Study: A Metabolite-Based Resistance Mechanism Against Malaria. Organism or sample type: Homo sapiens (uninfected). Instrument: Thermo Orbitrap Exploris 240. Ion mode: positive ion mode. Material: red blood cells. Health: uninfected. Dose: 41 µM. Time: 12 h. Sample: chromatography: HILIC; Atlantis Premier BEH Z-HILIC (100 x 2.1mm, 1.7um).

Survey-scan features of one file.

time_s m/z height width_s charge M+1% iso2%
968 793.8935 2.2e5 8 - - -
968 858.3375 2.1e5 13 - - -
969 796.1579 6.3e5 11 - - -
969 779.4265 4.1e5 59 - - -
969 850.4477 3.1e5 18 - - -
969 793.9986 2.8e5 20 - - -
969 805.5294 2.3e5 18 - - -
969 795.4733 2.2e5 13 - - -
969 844.8864 2.1e5 17 - - -
969 845.7187 2.0e5 9 - - -
969 802.2603 1.9e5 9 - - -
969 186.9806 1.7e5 47 - - -
969 801.5245 1.5e5 7 - - -
969 758.6022 1.4e5 8 - - -
970 760.2476 2.5e5 14 - - -
970 723.1443 2.5e5 15 - - -
970 799.8396 2.4e5 16 - - -
970 795.3664 2.3e5 6 - - -
970 802.2080 2.1e5 18 - - -
970 847.0523 1.9e5 21 - - -
970 885.7970 1.8e5 18 - - -
970 798.6839 1.6e5 11 - - -
971 843.3323 5.1e5 9 1 75 -
971 723.3357 3.1e5 17 - - -
971 723.1921 2.9e5 15 - - -
971 756.9514 2.1e5 19 - - -
971 886.5262 1.8e5 8 - - -
971 857.0675 1.7e5 13 - - -
971 794.2077 1.7e5 12 - - -
971 848.2139 1.5e5 6 - - -
971 838.4978 1.2e5 10 - - -
972 759.1502 3.8e5 7 - - -
972 839.6652 3.0e5 39 - - -
972 839.7217 3.0e5 6 - - -
972 890.2923 2.6e5 27 - - -
972 758.1005 2.4e5 7 - - -
972 802.1005 1.8e5 14 - - -
972 886.7030 1.7e5 7 - - -
972 886.6461 1.3e5 6 - - -
972 896.3478 1.3e5 7 - - -
973 839.6092 3.6e5 11 - - -
973 845.8304 2.3e5 11 - - -
973 889.4675 1.8e5 20 - - -
973 754.3471 1.8e5 10 - - -
973 760.0969 1.7e5 10 - - -
973 844.9982 1.6e5 7 - - -
973 805.4241 1.6e5 12 - - -
973 887.1147 1.5e5 12 - - -
974 802.3142 3.1e5 25 - - -
974 838.3306 2.8e5 6 - - -
974 758.3506 2.7e5 16 - - -
974 793.1031 2.6e5 7 - - -
974 757.7018 2.6e5 14 - - -
974 844.7752 2.5e5 8 - - -
974 793.8399 2.5e5 21 - - -
974 886.2928 2.3e5 21 - - -
974 758.0513 1.8e5 7 - - -
974 88.5562 1.8e5 73 - - -
974 754.9494 1.8e5 17 - - -
974 845.8847 1.5e5 6 - - -
974 848.9970 1.3e5 10 - - -
974 714.5581 1.3e5 5 - - -
974 795.2070 1.3e5 7 - - -
975 796.2096 5.2e5 7 - - -
975 891.6458 4.8e5 6 - - -
975 841.9987 3.4e5 18 1 66 -
975 799.9966 2.7e5 36 - - -
975 795.5255 2.5e5 27 - - -
975 885.6859 2.5e5 6 - - -
975 88.5738 1.9e5 72 - - -
975 896.5849 1.7e5 10 - - -
975 795.0513 1.6e5 8 - - -
975 203.2226 1.1e5 4 - - -
976 840.3881 6.3e5 28 - - -
976 759.3014 6.2e5 44 - - -
976 721.3831 6.0e5 12 - - -
976 800.1553 4.3e5 6 - - -
976 844.6064 3.7e5 18 - - -
976 888.7631 3.0e5 8 - - -
976 837.8860 2.7e5 13 - - -
976 795.1564 2.4e5 5 - - -
976 840.8879 2.2e5 19 - - -
976 892.2923 2.1e5 10 - - -
976 428.0360 1.8e5 44 - - -
976 839.2759 1.7e5 16 - - -
976 839.9432 1.6e5 19 - - -
976 144.9565 1.2e5 37 - - -
976 93.4574 9.7e4 19 - - -
977 889.8806 4.3e5 8 - - -
977 794.4723 2.4e5 17 - - -
977 896.6437 2.0e5 32 - - -
977 892.7605 1.9e5 19 - - -
977 837.0518 1.8e5 8 - - -
977 882.6323 1.7e5 16 - - -
977 837.6093 1.6e5 21 - - -
977 802.8377 1.5e5 8 - - -
978 840.3325 6.1e5 29 - - -
978 840.9446 5.2e5 15 - - -
978 890.0573 4.9e5 14 - - -
978 837.2195 3.3e5 11 - - -
978 800.2092 3.3e5 13 - - -
978 759.7021 3.1e5 11 - - -
978 888.9391 3.0e5 20 - - -
978 840.7776 2.8e5 8 - - -
978 894.4063 2.7e5 10 - - -
978 805.7365 1.8e5 7 - - -
978 836.7752 1.7e5 8 3 93 -
979 844.4965 5.8e5 7 - - -
979 794.6833 4.6e5 22 - - -
979 838.6652 4.5e5 5 2 57 -
979 794.9464 3.2e5 8 - - -
979 836.9979 2.4e5 25 - - -
979 838.6092 2.4e5 23 - - -
979 836.3326 2.2e5 21 - - -
979 794.3160 1.9e5 13 - - -
979 846.1655 1.5e5 5 - - -
979 210.1096 9.4e4 6 - - -
979 794.0504 3.2e5 19 - - -
979 723.3352 2.9e5 20 - - -
979 891.5260 2.1e5 24 - - -
979 887.8816 1.9e5 8 1 86 -
979 795.3675 1.8e5 23 - - -
979 88.5796 1.7e5 66 - - -
980 799.0516 5.7e5 11 - - -
980 757.6018 5.4e5 10 - - -
980 759.2511 5.0e5 18 - - -
980 721.4784 4.1e5 16 - - -
980 794.1025 3.6e5 20 - - -
980 796.0518 3.0e5 15 - - -
980 882.4087 2.5e5 12 - - -
980 838.3864 2.4e5 27 - - -
980 721.0493 2.3e5 7 - - -
980 798.7890 2.3e5 9 - - -
980 892.8789 2.1e5 16 - - -
980 800.5242 2.1e5 10 - - -
980 795.3144 1.7e5 6 - - -
981 797.5805 4.4e5 19 - - -
981 794.1549 3.7e5 7 - - -
981 723.1922 3.1e5 13 - - -
981 797.7367 3.0e5 4 - - -
981 837.8300 2.6e5 14 - - -
981 888.4671 2.2e5 21 - - -
981 760.1490 2.0e5 14 - - -
981 896.5250 1.8e5 29 - - -
981 758.0506 1.6e5 5 - - -
981 758.6508 1.4e5 6 - - -
981 60.0442 1.3e5 45 - - -
982 838.9977 4.2e5 22 - - -
982 850.1123 3.0e5 9 2 67 -
982 893.8777 2.9e5 21 - - -
982 88.5621 2.2e5 74 - - -
982 888.9974 1.9e5 24 - - -
982 837.1647 1.6e5 12 - - -
982 888.5863 1.6e5 13 - - -
982 896.7604 1.5e5 6 - - -
983 798.9987 3.7e5 20 - - -
983 794.7352 3.3e5 17 - - -
983 888.8206 2.0e5 30 - - -
983 858.2806 1.9e5 9 - - -
983 887.7012 1.7e5 7 - - -
983 837.5526 1.5e5 12 - - -
983 128.0703 1.4e5 30 - - -
983 889.1757 1.2e5 9 - - -
984 796.0007 4.3e5 6 - - -
984 896.4671 2.2e5 13 - - -
984 756.3505 2.2e5 7 - - -
984 892.8201 1.8e5 22 - - -
984 850.5568 1.7e5 11 - - -
984 837.4415 1.5e5 8 - - -
985 838.7761 4.7e5 25 - - -
985 882.4640 3.9e5 5 - - -
985 799.8919 2.8e5 20 - - -
985 805.5816 2.6e5 8 - - -
985 805.5291 2.2e5 5 - - -
985 847.1082 2.2e5 19 - - -
985 688.6382 2.1e5 12 - - -
985 892.5271 2.0e5 16 - - -
985 845.8860 1.6e5 7 - - -
986 850.2246 3.1e5 22 - - -
986 754.3482 2.5e5 6 - - -
986 885.4658 1.7e5 10 3 112 -
986 151.0962 1.1e5 17 - - -
987 888.3507 4.0e5 8 - - -
987 887.9366 2.5e5 14 - - -
987 794.5257 2.5e5 26 - - -
987 756.6999 2.5e5 15 - - -
987 794.3681 2.4e5 18 - - -
987 798.7361 2.2e5 10 - - -
987 795.2614 2.1e5 28 - - -
987 760.0981 2.0e5 17 - - -
987 858.3925 2.0e5 5 - - -
987 886.5258 1.9e5 6 - - -
987 846.9415 1.9e5 35 - - -
987 794.2067 1.7e5 7 - - -
987 757.8016 1.5e5 8 - - -
987 895.7596 1.4e5 15 - - -
988 842.0541 3.7e5 17 - - -
988 838.1083 3.4e5 39 - - -
988 756.4496 3.3e5 7 - - -
988 886.4077 2.4e5 8 - - -
988 838.4409 2.3e5 12 - - -
988 836.4414 2.2e5 9 - - -
988 798.9454 2.2e5 13 - - -
988 847.1636 2.0e5 10 - - -
988 882.5769 2.0e5 22 - - -
988 888.7042 1.9e5 8 - - -
988 795.8934 1.5e5 12 - - -
988 793.4184 1.5e5 6 - - -
988 115.1227 1.4e5 51 - - -
988 848.2165 1.4e5 9 - - -
989 796.3148 5.9e5 4 - - -
989 721.5257 2.7e5 11 - - -
989 894.5249 2.3e5 14 - - -
989 795.4220 2.2e5 7 - - -
989 723.4787 2.1e5 8 - - -
989 845.7722 1.8e5 20 - - -
989 887.0559 1.4e5 8 - - -
990 723.2874 3.4e5 9 - - -
990 844.2172 2.7e5 12 - - -
990 890.1163 2.4e5 23 - - -
990 845.7167 2.4e5 19 - - -
990 885.7413 2.2e5 5 - - -
990 885.5218 2.1e5 26 - - -
990 795.6825 2.1e5 12 - - -
990 805.4744 2.0e5 7 - - -
990 845.5501 1.9e5 16 - - -
990 756.4002 1.8e5 6 - - -
990 759.9977 1.6e5 15 - - -
990 760.0480 1.5e5 16 - - -
990 801.2582 1.5e5 7 - - -
990 144.0652 9.6e4 6 - - -
991 890.3516 4.4e5 5 - - -
991 800.1029 4.1e5 5 - - -
991 840.8875 2.8e5 21 - - -
991 798.6838 2.0e5 20 - - -
991 896.7008 2.0e5 16 - - -
991 846.1645 1.9e5 6 - - -
992 896.5839 2.8e5 12 - - -
992 799.9440 2.5e5 15 - - -
992 887.2911 2.4e5 21 - - -
992 838.5529 2.3e5 27 - - -
992 850.4455 2.2e5 17 - - -
992 803.3133 2.0e5 8 - - -
992 836.3851 1.7e5 8 2 85 -
992 839.4413 3.7e5 7 - - -
992 839.8315 2.5e5 23 - - -
992 882.4081 2.5e5 7 - - -
992 805.4238 2.4e5 11 - - -
992 796.5262 2.1e5 13 - - -
992 714.7252 1.9e5 16 - - -
992 838.2758 1.8e5 13 3 142 -
992 723.4296 1.6e5 8 - - -
992 839.9414 1.6e5 6 - - -
992 803.4182 1.4e5 6 - - -
992 755.1494 1.4e5 7 - - -
993 721.1912 5.3e5 5 - - -
993 839.5546 3.2e5 6 - - -
993 893.7017 2.4e5 22 - - -
993 758.6987 2.2e5 6 - - -
993 723.1446 2.2e5 17 - - -
993 755.0473 2.0e5 10 - - -
993 892.7041 2.0e5 9 - - -
993 804.5767 1.4e5 6 - - -
993 895.4049 1.1e5 6 - - -
994 850.3893 2.6e5 7 - - -
994 846.6079 2.2e5 13 - - -
994 802.2071 1.7e5 7 - - -
994 885.4078 1.7e5 7 - - -
994 889.0579 1.5e5 15 - - -
994 755.7463 1.4e5 11 - - -
995 846.7749 3.0e5 7 2 62 -
995 756.6502 2.5e5 15 - - -
995 893.7612 2.0e5 10 - - -
995 848.1613 1.9e5 8 - - -
995 794.3140 1.9e5 8 - - -
995 794.2622 1.9e5 8 - - -
995 848.7714 1.3e5 9 - - -
995 802.6814 1.2e5 6 - - -
996 838.8314 5.6e5 5 - - -
996 844.7184 4.4e5 14 - - -
996 891.3520 4.4e5 8 - - -
996 797.9477 3.3e5 33 - - -
996 758.1494 2.9e5 16 - - -
996 797.7895 2.7e5 9 - - -
996 756.5998 2.6e5 7 - - -
996 839.2227 2.5e5 6 - - -
996 882.3523 2.1e5 4 - - -
996 845.1638 1.9e5 11 - - -
997 721.4305 5.0e5 4 - - -
997 838.6641 4.7e5 4 - - -
997 796.1044 3.9e5 15 - - -
997 891.5260 2.9e5 14 - - -
997 802.4184 2.7e5 31 - - -
997 839.2771 2.2e5 16 - - -
997 848.4400 1.9e5 7 - - -
998 844.9974 4.9e5 15 - - -
998 893.1158 4.7e5 19 - - -
998 799.6839 3.6e5 17 - - -
998 888.4080 2.0e5 12 - - -
998 848.6637 1.9e5 7 - - -
998 888.8218 1.7e5 5 - - -
998 850.6089 1.4e5 4 - - -
999 843.9983 5.3e5 17 - - -
999 798.6314 3.5e5 22 - - -
999 760.5994 3.4e5 17 - - -
999 892.4096 3.2e5 22 - - -
999 850.5026 2.8e5 7 - - -
999 796.4736 2.4e5 7 - - -
999 845.4941 2.1e5 10 - - -
1000 758.2497 4.5e5 19 - - -
1000 756.5493 3.2e5 5 - - -
1000 805.7376 2.5e5 30 1 70 -
1000 801.4176 2.5e5 9 - - -
1000 847.8279 1.9e5 15 2 151 -
1000 846.9954 1.9e5 7 3 119 -
1000 845.3866 1.9e5 7 2 145 -
1000 837.0518 1.7e5 9 - - -
1000 849.7167 1.6e5 8 - - -
1001 759.5508 6.2e5 10 - - -
1001 845.0529 5.7e5 4 - - -
1001 798.5256 5.3e5 10 - - -
1001 798.7363 4.2e5 7 - - -
1001 723.3830 3.4e5 20 - - -
1001 758.1996 3.3e5 24 - - -
1001 759.7507 3.1e5 24 - - -
1001 845.4427 2.7e5 7 - - -
1001 800.7882 2.5e5 17 - - -
1001 801.8384 2.5e5 13 - - -
1001 802.1022 2.2e5 8 - - -
1001 188.1277 1.5e5 71 - - -
1002 893.2920 6.0e5 14 - - -
1002 893.5848 5.2e5 7 1 67 -
1002 758.5497 4.9e5 9 - - -
1002 758.4997 4.3e5 30 - - -
1002 228.1954 4.0e5 166 - - -
1002 800.3129 3.8e5 13 - - -
1002 801.6800 3.4e5 6 - - -
1002 840.7773 3.4e5 8 - - -
1002 842.9991 3.3e5 11 - - -
1002 893.8198 2.8e5 8 - - -
1002 845.2746 2.5e5 23 - - -
1002 804.3096 2.4e5 4 - - -
1002 423.9545 2.3e5 7 - - -
1002 800.8906 2.3e5 11 - - -
1002 851.3842 2.1e5 11 - - -
1002 794.9459 1.8e5 17 - - -
1002 146.0296 1.8e5 7 - - -
1002 896.3474 1.7e5 8 - - -
1003 758.3500 6.3e5 6 - - -
1003 241.9993 6.1e5 7 - - -
1003 128.0190 6.0e5 9 - - -
1003 845.2189 5.1e5 6 1 53 -
1003 799.6306 4.5e5 8 - - -
1003 337.9689 4.3e5 7 - - -
1003 846.2744 4.3e5 11 - - -
1003 844.0531 4.1e5 17 - - -
1003 889.4665 4.0e5 5 - - -
1003 837.9979 3.8e5 8 - - -
1003 800.6305 3.7e5 18 - - -
1003 850.2788 3.7e5 13 - - -
1003 846.1602 3.1e5 11 3 119 -
1003 797.6838 2.9e5 46 - - -
1003 847.1620 2.8e5 8 - - -
1003 846.3288 2.7e5 18 1 83 105
1003 799.7876 2.6e5 15 - - -
1003 760.6491 2.5e5 15 - - -
1003 848.9961 2.4e5 19 - - -
1003 843.2196 2.2e5 5 - - -
1003 895.2892 2.2e5 18 - - -
1003 889.3505 2.1e5 10 - - -
1003 846.5520 2.1e5 16 - - -
1003 894.9364 1.9e5 9 - - -
1003 73.5317 1.9e5 5 - - -
1003 309.9741 1.9e5 6 - - -
1003 849.2169 1.8e5 6 - - -
1003 839.4425 1.8e5 14 3 149 -
1003 339.9663 1.7e5 6 - - -
1003 82.5369 1.5e5 4 - - -
1003 759.6015 6.0e5 10 - - -
1003 850.1097 5.0e5 7 - - -
1003 893.5265 4.2e5 14 1 83 -
1003 798.5782 4.1e5 26 - - -
1003 842.9429 3.7e5 7 - - -
1003 760.6986 3.6e5 13 - - -
1003 844.1092 3.2e5 30 - - -
1003 760.5492 3.1e5 11 - - -
1003 896.1122 3.1e5 7 - - -
1003 850.2205 3.0e5 12 - - -
1003 893.7030 2.9e5 14 1 88 -
1003 94.0449 2.8e5 6 - - -
1003 892.5862 2.8e5 10 - - -
1003 844.1641 2.7e5 23 - - -
1003 896.2310 2.5e5 6 - - -
1003 192.0615 2.4e5 10 - - -
1003 839.3851 2.3e5 26 - - -
1003 848.2746 2.2e5 18 - - -
1003 848.3820 2.0e5 9 3 122 -
1003 123.0401 2.0e5 8 - - -
1003 225.9863 1.8e5 6 - - -
1003 849.4410 1.4e5 18 - - -
